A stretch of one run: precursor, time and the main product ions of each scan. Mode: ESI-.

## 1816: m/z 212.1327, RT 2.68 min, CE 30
x = [92.0489,134.0262,136.0421,140.9998,146.0958,148.1115,156.0105];
relInt = [310,53,236,313,472,1000,226];

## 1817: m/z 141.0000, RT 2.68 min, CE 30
x = [77.9280,105.6196,128.8674];
relInt = [755,795,1000];

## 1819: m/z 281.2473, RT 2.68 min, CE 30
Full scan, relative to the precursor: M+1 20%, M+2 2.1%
x = [70.3098,281.2473];
relInt = [14,1000];

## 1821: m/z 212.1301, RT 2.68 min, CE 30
x = [92.0489,134.0265,136.0419,141.0000,146.0958,148.1115,156.0107];
relInt = [340,60,239,343,501,1000,239];

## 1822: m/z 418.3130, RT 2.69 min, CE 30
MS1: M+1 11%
x = [72.0372,82.9678,188.8393,203.1121,376.0952];
relInt = [821,794,957,1000,936];

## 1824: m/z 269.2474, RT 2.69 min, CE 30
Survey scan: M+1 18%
x = [198.2419,269.2474];
relInt = [6,1000];

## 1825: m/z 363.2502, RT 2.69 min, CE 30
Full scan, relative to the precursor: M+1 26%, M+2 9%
x = [281.2474,363.2502];
relInt = [1000,166];

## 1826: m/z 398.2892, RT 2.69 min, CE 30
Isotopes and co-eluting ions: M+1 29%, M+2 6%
x = [73.9802,158.9621,249.8772,302.8690];
relInt = [983,957,1000,866];

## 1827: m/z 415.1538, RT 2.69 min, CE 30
x = [92.2257,110.0507,317.6577];
relInt = [919,947,1000];

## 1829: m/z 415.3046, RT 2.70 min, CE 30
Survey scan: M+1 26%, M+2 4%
x = [71.2112,76.6847,76.9703,87.3028,101.4717,101.7369,114.2618,156.2555,185.1820,201.6117];
relInt = [826,756,770,803,778,786,704,797,771,1000];

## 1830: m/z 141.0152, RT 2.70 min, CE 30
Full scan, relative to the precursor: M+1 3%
x = [75.1252,98.0189,134.6105,141.0189];
relInt = [779,1000,807,986];

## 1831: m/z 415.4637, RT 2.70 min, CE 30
x = [79.4702,84.1382,88.4941,92.8700,97.4980,125.4756,162.4400,284.1146];
relInt = [970,875,817,826,1000,889,789,954];

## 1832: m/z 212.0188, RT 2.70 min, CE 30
x = [92.0489,134.0267,136.0421,141.0000,146.0959,148.1115,156.0108];
relInt = [318,69,261,372,507,1000,207];

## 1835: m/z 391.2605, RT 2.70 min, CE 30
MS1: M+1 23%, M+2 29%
x = [88.1164,90.9132,108.9895,304.2141];
relInt = [660,746,690,1000];

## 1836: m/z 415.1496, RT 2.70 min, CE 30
x = [82.8698,119.3805,197.9317,304.2094];
relInt = [293,315,1000,381];

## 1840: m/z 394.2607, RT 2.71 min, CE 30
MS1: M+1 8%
x = [84.5265,89.7361,113.2923,197.6669,197.6882,224.6886,281.5049];
relInt = [263,254,268,1000,580,291,278];

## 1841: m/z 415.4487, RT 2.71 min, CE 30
x = [77.5201,80.1358,95.8334,106.2175,141.7777,161.4281,165.4753,184.8793,260.4509,304.2209,362.8385];
relInt = [560,490,499,512,545,562,595,556,589,1000,604];

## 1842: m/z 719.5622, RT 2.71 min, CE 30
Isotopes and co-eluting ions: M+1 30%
x = [281.2474,282.2497,719.5610];
relInt = [1000,43,41];

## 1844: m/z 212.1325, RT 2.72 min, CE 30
x = [92.0489,136.0421,140.9999,146.0958,148.1115,156.0107,212.1359];
relInt = [347,276,386,488,1000,254,76];

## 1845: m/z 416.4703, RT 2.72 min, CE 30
x = [77.0630,199.0901,199.1080,304.2107];
relInt = [452,996,1000,676];

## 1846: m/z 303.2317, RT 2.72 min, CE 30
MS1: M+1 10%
x = [303.1277,303.2317];
relInt = [5,1000];

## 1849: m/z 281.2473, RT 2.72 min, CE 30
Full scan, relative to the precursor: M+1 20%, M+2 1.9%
x = [70.3099,281.2473];
relInt = [13,1000];

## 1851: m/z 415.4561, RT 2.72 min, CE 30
x = [79.2720,142.4081,197.6808,236.6267,276.5529,304.2165];
relInt = [178,178,1000,176,204,314];

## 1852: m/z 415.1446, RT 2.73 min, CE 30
x = [76.9065,107.9596,285.1321,407.9486];
relInt = [852,821,1000,911];

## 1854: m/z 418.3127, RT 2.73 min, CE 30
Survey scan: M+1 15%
x = [115.8388,132.0582,197.8344,197.8555];
relInt = [411,422,829,1000];

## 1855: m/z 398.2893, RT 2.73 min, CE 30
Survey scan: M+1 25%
x = [97.5310,199.7372,199.7546,289.8842,322.1056];
relInt = [525,1000,837,604,674];

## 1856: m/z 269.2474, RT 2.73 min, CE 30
x = [197.9103,269.2475];
relInt = [14,1000];

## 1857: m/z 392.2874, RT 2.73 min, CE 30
x = [76.8290,79.4127,79.6170,82.1185,109.4411,163.6112,184.5623,203.1255,332.2694];
relInt = [652,673,642,675,832,688,839,983,1000];

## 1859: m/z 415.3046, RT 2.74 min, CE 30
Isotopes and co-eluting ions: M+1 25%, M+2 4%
x = [71.6362,119.8760,159.6234,201.6059,212.3487,252.0032];
relInt = [732,838,792,1000,726,959];

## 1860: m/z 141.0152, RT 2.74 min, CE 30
x = [81.2339,90.7617,105.0045,125.9165];
relInt = [859,875,957,1000];

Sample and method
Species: Homo sapiens
Instrument: Thermo Q Exactive Plus Orbitrap
Time: time point 10
Material: jejunum lumen supernatant
Method: CSH, negative mode
Sample: factor: Time point 10
Project: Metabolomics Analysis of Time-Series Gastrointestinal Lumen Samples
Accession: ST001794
